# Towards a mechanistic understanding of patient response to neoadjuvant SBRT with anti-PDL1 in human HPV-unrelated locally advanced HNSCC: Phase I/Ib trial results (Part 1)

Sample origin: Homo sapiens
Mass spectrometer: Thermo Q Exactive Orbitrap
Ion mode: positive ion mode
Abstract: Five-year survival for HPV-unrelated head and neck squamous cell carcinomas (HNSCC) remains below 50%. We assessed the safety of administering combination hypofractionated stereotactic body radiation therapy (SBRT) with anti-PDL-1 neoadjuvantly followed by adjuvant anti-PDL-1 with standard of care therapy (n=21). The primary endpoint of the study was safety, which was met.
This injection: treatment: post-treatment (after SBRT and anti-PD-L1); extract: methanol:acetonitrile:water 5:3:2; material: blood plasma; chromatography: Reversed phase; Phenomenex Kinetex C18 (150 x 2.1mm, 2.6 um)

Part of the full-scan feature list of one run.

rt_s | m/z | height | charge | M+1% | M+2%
87 | 84.960 | 4.4e4 | - | - | -
87 | 100.033 | 3.8e4 | - | - | -
87 | 120.981 | 3.3e4 | - | - | -
87 | 245.034 | 3.3e4 | - | - | -
87 | 186.112 | 2.6e4 | - | - | -
87 | 263.149 | 2.5e4 | - | - | -
87 | 146.060 | 2.4e4 | - | - | -
87 | 115.070 | 2.3e4 | - | - | -
87 | 159.102 | 2.3e4 | - | - | -
87 | 125.038 | 2.3e4 | - | - | -
88 | 187.133 | 2.8e4 | - | - | -
88 | 237.221 | 2.8e4 | - | - | -
88 | 111.969 | 2.6e4 | - | - | -
88 | 331.284 | 3.4e4 | - | - | -
88 | 267.268 | 2.2e4 | - | - | -
88 | 510.862 | 5.5e4 | - | - | -
88 | 159.065 | 3.7e4 | - | - | -
88 | 113.108 | 2.7e4 | - | - | -
89 | 828.785 | 2.4e4 | - | - | -
89 | 107.071 | 3.6e4 | - | - | -
89 | 595.135 | 2.7e4 | - | - | -
89 | 181.026 | 2.3e4 | - | - | -
89 | 521.136 | 2.3e4 | - | - | -
89 | 80.025 | 2.2e4 | - | - | -
90 | 613.163 | 2.6e4 | - | - | -
90 | 154.967 | 2.3e4 | - | - | -
91 | 150.091 | 2.5e4 | - | - | -
91 | 99.014 | 2.2e4 | - | - | -
91 | 153.998 | 2.2e4 | - | - | -
91 | 196.097 | 3.1e4 | - | - | -
91 | 179.107 | 2.3e4 | - | - | -
91 | 211.133 | 2.2e4 | - | - | -
92 | 167.055 | 2.1e5 | - | - | -
92 | 149.045 | 1.2e5 | - | - | -
92 | 225.043 | 7.4e4 | - | - | -
92 | 374.098 | 3.7e4 | - | - | -
92 | 406.138 | 3.7e4 | - | - | -
92 | 243.195 | 2.9e4 | - | - | -
92 | 197.117 | 2.8e4 | - | - | -
92 | 142.123 | 2.5e4 | - | - | -
92 | 447.099 | 2.4e4 | - | - | -
92 | 168.016 | 2.3e4 | - | - | -
92 | 185.023 | 4.9e4 | - | - | -
92 | 94.547 | 3.1e4 | - | - | -
92 | 435.170 | 3.1e4 | - | - | -
92 | 110.072 | 2.8e4 | - | - | -
92 | 117.074 | 2.8e4 | - | - | -
92 | 127.058 | 2.7e4 | - | - | -
92 | 100.012 | 2.6e4 | - | - | -
92 | 130.159 | 2.5e4 | - | - | -
92 | 174.128 | 2.5e4 | - | - | -
92 | 129.091 | 2.3e4 | - | - | -
92 | 658.225 | 2.8e4 | - | - | -
93 | 168.055 | 2.5e4 | - | - | -
94 | 315.093 | 7.8e4 | - | - | -
94 | 241.074 | 2.6e4 | - | - | -
94 | 305.179 | 2.6e4 | - | - | -
94 | 139.982 | 1.1e5 | - | - | -
94 | 184.986 | 8.6e4 | - | - | -
94 | 332.119 | 8.4e4 | - | - | -
94 | 241.216 | 5.9e4 | - | - | -
94 | 220.118 | 5.7e4 | - | - | -
94 | 115.964 | 5.6e4 | - | - | -
94 | 127.112 | 3.6e4 | - | - | -
94 | 130.966 | 3.6e4 | - | - | -
94 | 75.101 | 3.5e4 | - | - | -
94 | 141.983 | 3.3e4 | - | - | -
94 | 193.122 | 2.7e4 | - | - | -
94 | 196.154 | 2.7e4 | - | - | -
94 | 154.967 | 2.6e4 | - | - | -
94 | 147.056 | 1.0e5 | - | - | -
94 | 127.076 | 8.2e4 | - | - | -
94 | 162.007 | 3.3e4 | - | - | -
94 | 202.107 | 2.7e4 | - | - | -
94 | 186.112 | 2.4e4 | - | - | -
94 | 150.055 | 2.1e4 | - | - | -
95 | 505.907 | 2.6e5 | - | - | -
95 | 658.740 | 7.1e4 | - | - | -
95 | 146.053 | 6.5e4 | - | - | -
95 | 539.146 | 3.5e4 | - | - | -
95 | 153.055 | 3.3e4 | - | - | -
95 | 137.071 | 3.1e4 | - | - | -
95 | 119.082 | 2.8e4 | - | - | -
95 | 188.092 | 2.4e4 | - | - | -
95 | 143.081 | 2.4e4 | - | - | -
95 | 179.107 | 2.2e4 | - | - | -
95 | 183.989 | 2.1e4 | - | - | -
95 | 130.077 | 4.4e4 | - | - | -
95 | 162.112 | 2.6e4 | - | - | -
95 | 762.179 | 2.5e4 | - | - | -
96 | 113.096 | 2.7e4 | - | - | -
96 | 235.071 | 2.8e4 | - | - | -
96 | 200.128 | 2.7e4 | - | - | -
96 | 75.045 | 2.6e4 | - | - | -
96 | 347.013 | 2.5e4 | - | - | -
98 | 162.998 | 3.3e4 | - | - | -
98 | 158.986 | 2.5e4 | - | - | -
98 | 203.091 | 2.3e4 | - | - | -
99 | 148.977 | 5.4e4 | - | - | -
99 | 828.785 | 3.5e4 | - | - | -
